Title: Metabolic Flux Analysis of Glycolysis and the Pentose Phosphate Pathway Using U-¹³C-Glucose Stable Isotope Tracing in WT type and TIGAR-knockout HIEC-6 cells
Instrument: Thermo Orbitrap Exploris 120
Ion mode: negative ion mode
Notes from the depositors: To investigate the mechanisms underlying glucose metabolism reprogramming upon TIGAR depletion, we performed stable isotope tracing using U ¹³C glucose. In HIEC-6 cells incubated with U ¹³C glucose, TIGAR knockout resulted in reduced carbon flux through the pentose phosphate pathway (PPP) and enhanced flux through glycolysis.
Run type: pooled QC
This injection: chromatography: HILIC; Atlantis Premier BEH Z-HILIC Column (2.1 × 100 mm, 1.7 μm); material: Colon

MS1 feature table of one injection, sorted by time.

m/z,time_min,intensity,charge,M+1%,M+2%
450.068,2.15,2.1e5,-,-,-
201.071,2.15,2.0e5,1,21,-
294.940,2.15,1.6e6,1,10,18
346.980,2.15,7.1e5,1,14,-
427.119,2.15,5.9e5,-,-,-
448.066,2.15,3.8e5,-,-,-
738.209,2.15,3.6e5,1,42,23
222.030,2.15,2.9e5,1,17,-
532.177,2.15,2.5e5,1,26,-
937.225,2.15,2.5e5,-,-,-
433.136,2.15,2.3e5,1,26,-
301.933,2.15,2.3e5,-,-,-
165.069,2.15,2.1e5,-,-,-
320.965,2.15,1.9e5,-,-,-
72.009,2.16,1.1e6,-,-,-
203.087,2.16,4.6e5,-,-,-
201.997,2.16,3.0e5,-,-,-
938.224,2.16,2.9e5,1,62,35
101.934,2.16,2.5e5,-,-,-
737.210,2.16,2.4e5,-,-,-
538.194,2.16,2.1e5,1,21,-
71.050,2.16,1.8e5,-,-,-
100.934,2.16,1.8e6,-,-,-
449.064,2.16,1.4e6,-,-,-
246.075,2.16,1.2e6,1,12,-
148.049,2.16,9.2e5,1,5,-
385.070,2.16,5.1e5,1,21,37
142.925,2.16,4.3e5,-,-,-
282.008,2.16,3.9e5,1,10,14
316.890,2.16,2.5e5,-,-,-
833.166,2.16,2.5e5,1,48,25
99.926,2.16,2.3e5,-,-,-
342.035,2.16,2.1e5,-,-,-
321.959,2.17,6.6e5,1,13,-
632.152,2.17,4.5e5,-,-,-
195.906,2.17,4.1e5,1,9,-
253.145,2.17,3.4e5,-,-,-
298.130,2.17,2.7e5,-,-,-
281.010,2.17,2.7e5,-,-,-
158.939,2.17,1.3e6,-,-,-
421.047,2.17,3.2e5,-,-,-
112.986,2.17,2.0e5,-,-,-
236.953,2.17,2.0e5,-,-,-
115.040,2.18,6.6e5,-,-,-
299.021,2.18,3.7e5,-,-,-
243.160,2.18,2.1e5,-,-,-
528.092,2.19,3.3e5,-,-,-
114.949,2.19,2.1e5,-,-,-
527.095,2.19,1.8e5,-,-,-
160.936,2.19,1.6e6,-,-,-
161.936,2.19,2.1e5,-,-,-
316.987,2.20,2.3e5,1,11,-
165.075,2.21,1.0e6,-,-,-
168.990,2.22,5.1e5,-,-,-
141.017,2.23,6.6e5,-,-,-
158.939,2.24,9.3e5,-,-,-
212.090,2.24,7.3e5,-,-,-
142.925,2.24,2.6e5,-,-,-
208.065,2.24,1.1e6,1,10,-
412.105,2.24,8.4e5,1,19,-
411.107,2.24,3.0e5,-,-,-
134.895,2.25,8.6e5,-,-,-
317.148,2.25,4.4e5,1,18,-
483.178,2.26,5.3e5,1,25,-
415.079,2.26,2.2e5,-,-,-
482.181,2.26,2.7e5,-,-,-
308.051,2.26,1.8e5,-,-,-
208.065,2.27,1.4e6,-,-,-
243.062,2.27,9.8e5,1,11,-
146.966,2.27,8.7e5,-,-,-
267.091,2.27,2.9e5,-,-,-
288.077,2.27,8.4e5,1,15,-
359.150,2.27,6.8e5,1,18,-
299.138,2.27,5.5e5,1,17,-
263.954,2.27,3.5e5,-,-,-
262.952,2.27,3.1e5,-,-,-
450.191,2.27,2.7e5,-,-,-
247.026,2.27,2.6e5,-,-,-
361.105,2.27,2.0e5,-,-,-
100.934,2.28,1.3e6,-,-,-
448.196,2.28,1.3e6,-,-,-
381.095,2.28,1.2e6,-,-,-
246.028,2.28,7.6e5,1,11,39
312.996,2.28,7.5e5,1,11,-
287.974,2.28,7.4e5,1,7,-
531.197,2.28,6.4e5,1,28,-
388.060,2.28,6.2e5,1,19,35
306.049,2.28,5.7e5,-,-,-
265.037,2.28,5.7e5,1,9,-
265.951,2.28,4.3e5,-,-,-
283.003,2.28,4.2e5,1,14,33
697.228,2.28,3.9e5,1,47,20
530.199,2.28,3.9e5,-,-,-
222.982,2.28,3.7e5,-,-,-
195.906,2.28,3.6e5,1,12,-
114.934,2.28,2.4e5,-,-,-
308.045,2.28,2.2e5,-,-,-
336.110,2.28,2.1e5,1,23,-
377.123,2.28,1.6e6,-,-,-
307.047,2.28,1.6e6,-,-,-
134.895,2.28,1.5e6,-,-,-
212.090,2.28,1.3e6,1,12,-
115.921,2.28,1.0e6,-,-,-
317.102,2.28,9.6e5,1,13,40
158.939,2.28,8.5e5,-,-,-
379.118,2.28,6.2e5,1,16,18
215.065,2.28,5.8e5,1,7,-
117.929,2.28,5.0e5,1,10,-
353.078,2.28,4.3e5,-,-,-
696.230,2.28,3.8e5,-,-,-
380.097,2.28,3.6e5,-,-,-
265.148,2.28,3.4e5,-,-,-
153.031,2.28,2.4e5,-,-,-
240.992,2.28,2.3e5,-,-,-
171.885,2.28,2.4e5,-,-,-
203.087,2.29,4.2e5,-,-,-
313.098,2.29,2.6e5,-,-,-
355.073,2.29,2.5e5,1,21,29
202.079,2.29,8.5e5,1,16,-
209.155,2.29,6.1e5,1,20,-
460.123,2.29,4.3e5,1,13,-
188.046,2.29,2.7e5,-,-,-
201.071,2.29,2.0e5,-,-,-
293.175,2.30,3.9e5,-,-,-
168.836,2.30,3.3e5,-,-,-
459.126,2.30,1.9e5,-,-,-
134.895,2.32,9.8e5,-,-,-
142.925,2.34,2.5e5,-,-,-
191.984,2.35,3.8e5,-,-,-
189.034,2.36,1.9e5,-,-,-
163.840,2.36,3.9e5,-,-,-
165.837,2.37,4.3e5,-,-,-
304.979,2.38,2.1e5,-,-,-
192.856,2.38,2.1e5,-,-,-
211.929,2.38,1.8e5,-,-,-
163.840,2.38,4.6e5,-,-,-
141.017,2.39,6.9e5,-,-,-
172.830,2.39,4.0e5,1,14,-
170.833,2.39,7.4e5,-,-,-
168.836,2.39,4.9e5,-,-,-
242.078,2.39,3.3e5,1,10,-
190.859,2.41,3.1e5,-,-,-
132.012,2.41,1.1e6,-,-,-
290.002,2.41,2.0e5,-,-,-
248.951,2.42,3.6e5,-,-,-
142.925,2.42,1.9e5,-,-,-
141.017,2.42,5.9e5,-,-,-
149.919,2.42,2.6e5,-,-,-
383.948,2.42,2.3e5,-,-,-
214.016,2.42,2.2e5,-,-,-
144.866,2.42,3.5e5,-,-,-
146.863,2.42,2.6e5,-,-,-
127.872,2.42,2.2e5,-,-,-
287.014,2.43,3.8e5,-,-,-
289.899,2.43,2.1e5,-,-,-
148.921,2.43,1.9e5,-,-,-
171.077,2.43,3.0e5,-,-,-
115.921,2.44,4.2e5,-,-,-
206.049,2.44,3.2e5,-,-,-
384.945,2.44,2.8e5,-,-,-
166.018,2.44,1.5e6,1,5,-
287.902,2.44,5.3e5,-,-,-
381.971,2.44,4.9e5,1,14,8
321.950,2.44,3.3e5,-,-,-
181.051,2.44,3.3e5,-,-,-
285.089,2.45,4.7e5,-,-,-
357.926,2.45,1.1e6,1,9,42
312.996,2.45,2.5e5,-,-,-
264.877,2.45,1.9e5,-,-,-
380.046,2.46,1.3e6,1,14,5
285.977,2.46,1.2e6,1,8,32
307.047,2.46,1.0e6,1,13,-
125.875,2.46,7.6e5,-,-,-
320.025,2.46,6.7e5,1,9,-
288.077,2.46,5.5e5,1,11,-
204.086,2.46,3.7e5,-,-,-
251.926,2.46,3.5e5,-,-,-
283.003,2.46,3.0e5,-,-,-
450.121,2.46,3.0e5,-,-,-
319.027,2.46,2.7e5,-,-,-
262.952,2.46,2.6e5,-,-,-
382.022,2.46,2.5e5,-,-,-
265.951,2.46,2.1e5,-,-,-
531.197,2.46,2.0e5,1,21,-
263.954,2.46,1.9e5,-,-,-
260.883,2.46,1.2e6,1,5,65
209.155,2.46,6.8e5,-,-,-
212.090,2.46,6.6e5,1,12,-
453.044,2.46,5.8e5,1,17,7
317.102,2.46,5.8e5,-,-,-
383.020,2.46,4.9e5,1,10,-
94.981,2.46,3.4e5,-,-,-
355.003,2.46,2.7e5,-,-,-
293.175,2.46,2.7e5,-,-,-
379.118,2.46,2.6e5,-,-,-
353.078,2.46,2.6e5,-,-,-
275.037,2.46,2.5e5,-,-,-
247.026,2.46,2.3e5,-,-,-
127.872,2.46,2.3e5,-,-,-
319.097,2.46,2.2e5,-,-,-
451.119,2.47,1.1e6,1,17,-
283.164,2.47,7.9e5,1,15,-
203.086,2.47,3.8e5,-,-,-
222.982,2.47,2.5e5,-,-,-
299.138,2.47,2.3e5,1,23,-
131.084,2.47,2.3e5,-,-,-
354.076,2.47,1.4e6,1,11,31
449.194,2.47,1.0e6,1,15,-
377.123,2.47,7.9e5,-,-,-
206.049,2.47,6.7e5,1,9,-
335.985,2.47,5.2e5,1,11,-
448.196,2.47,4.2e5,-,-,-
265.037,2.47,3.9e5,-,-,-
306.049,2.47,3.8e5,-,-,-
381.095,2.47,3.6e5,1,15,-
265.148,2.47,3.3e5,-,-,-
359.150,2.47,3.1e5,1,17,-
521.192,2.47,2.8e5,-,-,-
100.934,2.47,1.3e6,-,-,-
136.892,2.47,8.1e5,-,-,-
246.028,2.47,6.1e5,-,-,-
171.077,2.47,6.1e5,1,11,-
253.145,2.47,3.8e5,-,-,-
248.024,2.47,2.2e5,-,-,-
201.071,2.47,1.9e5,-,-,-
202.079,2.48,9.6e5,-,-,-
115.921,2.48,8.6e5,-,-,-
427.071,2.48,6.1e5,-,-,-
356.159,2.48,3.9e5,1,19,-
157.037,2.48,3.5e5,-,-,-
316.890,2.48,2.7e5,1,36,-
391.094,2.48,2.2e5,-,-,-
522.189,2.48,5.4e5,1,19,-
428.996,2.48,4.7e5,1,15,37
524.114,2.48,4.4e5,1,24,-
358.084,2.48,3.5e5,1,19,-
523.117,2.48,1.9e5,-,-,-
215.068,2.49,4.9e5,1,14,-
668.180,2.49,2.0e5,1,37,-
331.954,2.49,7.7e5,1,15,59
116.051,2.49,4.9e5,1,10,-
159.093,2.49,4.8e5,1,12,-
429.154,2.49,4.7e5,1,32,-
135.895,2.49,2.8e5,-,-,-
261.041,2.49,2.8e5,1,24,-
595.184,2.49,2.7e5,-,-,-
358.972,2.49,2.7e5,-,-,-
390.097,2.50,3.5e5,-,-,-
500.067,2.50,3.5e5,1,20,29
225.065,2.50,2.6e5,-,-,-
445.128,2.50,2.5e5,1,44,-
288.060,2.50,2.2e5,-,-,-
597.110,2.50,2.0e5,1,33,-
241.039,2.51,2.0e5,-,-,-
285.085,2.51,3.9e5,-,-,-
165.837,2.51,3.8e5,-,-,-
319.023,2.51,2.3e5,-,-,-
168.836,2.53,5.2e5,-,-,-
192.856,2.53,2.2e5,-,-,-
174.829,2.53,1.8e5,-,-,-
158.939,2.53,1.1e6,-,-,-
132.012,2.55,9.9e5,-,-,-
339.146,2.55,2.0e5,1,20,-
256.059,2.55,1.9e5,-,-,-
216.990,2.56,4.8e5,1,5,-
147.068,2.56,4.3e5,-,-,-
132.012,2.56,1.3e6,-,-,-
353.102,2.56,2.2e5,-,-,-
263.097,2.56,1.1e6,1,14,4
233.087,2.56,8.5e5,1,12,6
217.109,2.56,6.7e5,1,10,-
153.067,2.56,4.3e5,1,9,-
198.052,2.56,3.3e5,1,8,-
146.046,2.56,2.8e5,1,7,-
399.161,2.56,2.2e5,1,20,-
289.131,2.57,5.8e5,1,16,-
143.046,2.57,2.2e5,-,-,-
112.986,2.57,2.1e5,-,-,-
233.078,2.57,2.6e5,1,10,19
134.895,2.58,5.2e5,-,-,-
357.062,2.59,3.2e5,1,22,-
163.840,2.60,4.7e5,-,-,-
192.856,2.60,2.5e5,-,-,-
170.833,2.61,9.9e5,-,-,-
141.017,2.61,7.5e5,-,-,-
171.885,2.61,2.6e5,-,-,-
144.866,2.61,5.1e5,-,-,-
146.863,2.61,3.6e5,-,-,-
243.899,2.61,2.2e5,-,-,-
165.837,2.61,6.0e5,-,-,-
192.856,2.62,2.8e5,-,-,-
211.929,2.62,3.6e5,-,-,-
152.002,2.63,5.8e5,-,-,-
136.892,2.63,6.1e5,-,-,-
191.984,2.63,4.3e5,1,8,-
167.834,2.63,2.4e5,-,-,-
141.017,2.64,8.1e5,-,-,-
190.859,2.64,4.4e5,-,-,-
163.840,2.64,6.9e5,-,-,-
165.837,2.65,7.5e5,-,-,-
217.003,2.65,1.6e6,-,-,-
192.856,2.65,2.7e5,-,-,-
174.829,2.65,2.4e5,-,-,-
167.834,2.65,2.4e5,-,-,-
152.002,2.65,1.1e6,-,-,-
170.833,2.65,1.1e6,-,-,-
168.836,2.65,7.2e5,-,-,-
172.830,2.65,5.7e5,-,-,-
304.979,2.65,1.9e5,-,-,-
282.084,2.66,5.4e5,1,11,-
158.939,2.68,1.2e6,-,-,-
164.072,2.68,1.9e5,-,-,-
152.002,2.68,1.5e6,1,4,5
151.061,2.69,5.3e5,-,-,-
215.023,2.69,4.6e5,-,-,-
282.993,2.69,3.6e5,1,10,-
390.987,2.69,3.0e5,-,-,-
373.958,2.69,2.3e5,-,-,-
325.004,2.70,1.1e6,1,10,6
136.892,2.70,9.1e5,-,-,-
280.909,2.70,6.5e5,-,-,-
174.077,2.70,4.2e5,-,-,-
496.036,2.70,2.6e5,-,-,-
395.063,2.70,2.5e5,-,-,-
128.035,2.70,2.4e5,-,-,-
584.069,2.70,2.0e5,-,-,-
319.077,2.70,1.5e6,1,10,10
503.063,2.70,1.2e6,1,17,13
100.934,2.70,9.9e5,-,-,-
233.021,2.70,8.7e5,1,6,6
413.036,2.70,7.5e5,-,-,-
283.908,2.70,5.8e5,1,5,39
240.938,2.70,4.9e5,-,-,-
281.911,2.70,4.5e5,-,-,-
100.040,2.70,4.2e5,-,-,-
324.006,2.70,4.1e5,-,-,-
353.014,2.70,4.0e5,-,-,-
304.013,2.70,3.5e5,-,-,-
330.953,2.70,3.4e5,-,-,-
206.002,2.70,3.2e5,-,-,-
258.949,2.70,3.1e5,-,-,-
415.030,2.70,2.9e5,-,-,-
264.982,2.70,2.9e5,-,-,-
585.066,2.70,2.5e5,1,41,21
355.010,2.70,2.1e5,-,-,-
298.130,2.70,2.0e5,1,14,-
303.934,2.70,1.8e6,1,6,33
417.008,2.70,7.6e5,1,7,8
115.921,2.70,7.0e5,-,-,-
146.966,2.70,7.0e5,-,-,-
263.985,2.70,6.0e5,-,-,-
502.066,2.70,4.2e5,-,-,-
135.895,2.70,4.1e5,-,-,-
195.906,2.70,3.0e5,1,14,-
416.010,2.70,2.2e5,-,-,-
158.939,2.71,1.0e6,-,-,-
388.991,2.71,4.6e5,-,-,-
300.959,2.71,3.8e5,-,-,-
335.051,2.71,3.7e5,1,14,-
265.980,2.71,3.1e5,-,-,-
136.892,2.71,9.4e5,-,-,-
230.047,2.71,7.2e5,1,8,4
306.033,2.71,4.6e5,-,-,-
326.001,2.71,1.9e5,-,-,-
238.913,2.73,2.0e5,-,-,-
170.833,2.74,1.0e6,1,8,-
191.984,2.74,4.5e5,-,-,-
182.013,2.74,3.2e5,-,-,-
191.984,2.75,4.1e5,-,-,-
141.017,2.76,7.9e5,1,5,-
168.836,2.76,6.5e5,-,-,-
163.840,2.76,5.9e5,-,-,-
158.939,2.77,9.5e5,-,-,-
78.919,2.77,2.7e5,-,-,-
171.947,2.78,8.5e5,-,-,-
92.034,2.78,4.3e5,-,-,-
322.077,2.78,2.9e5,-,-,-
294.993,2.78,2.7e5,-,-,-
346.974,2.78,2.3e5,-,-,-
281.099,2.78,2.1e5,-,-,-
136.892,2.78,5.3e5,-,-,-
310.998,2.78,2.8e5,-,-,-
275.021,2.78,2.8e5,-,-,-
316.121,2.79,1.0e6,1,12,-
146.082,2.79,5.2e5,-,-,-
303.081,2.79,3.3e5,-,-,-
319.029,2.79,3.1e5,1,29,-
315.125,2.79,2.5e5,-,-,-
274.023,2.79,2.3e5,-,-,-
190.052,2.79,7.0e5,-,-,-
100.934,2.79,3.7e5,-,-,-
330.117,2.79,3.2e5,-,-,-
293.995,2.79,2.5e5,-,-,-
201.038,2.79,1.2e6,-,-,-
80.917,2.79,1.0e6,-,-,-
270.975,2.79,3.8e5,-,-,-
201.071,2.79,2.4e5,-,-,-
92.034,2.80,1.3e6,-,-,-
181.919,2.80,3.5e5,-,-,-
307.035,2.80,2.8e5,-,-,-
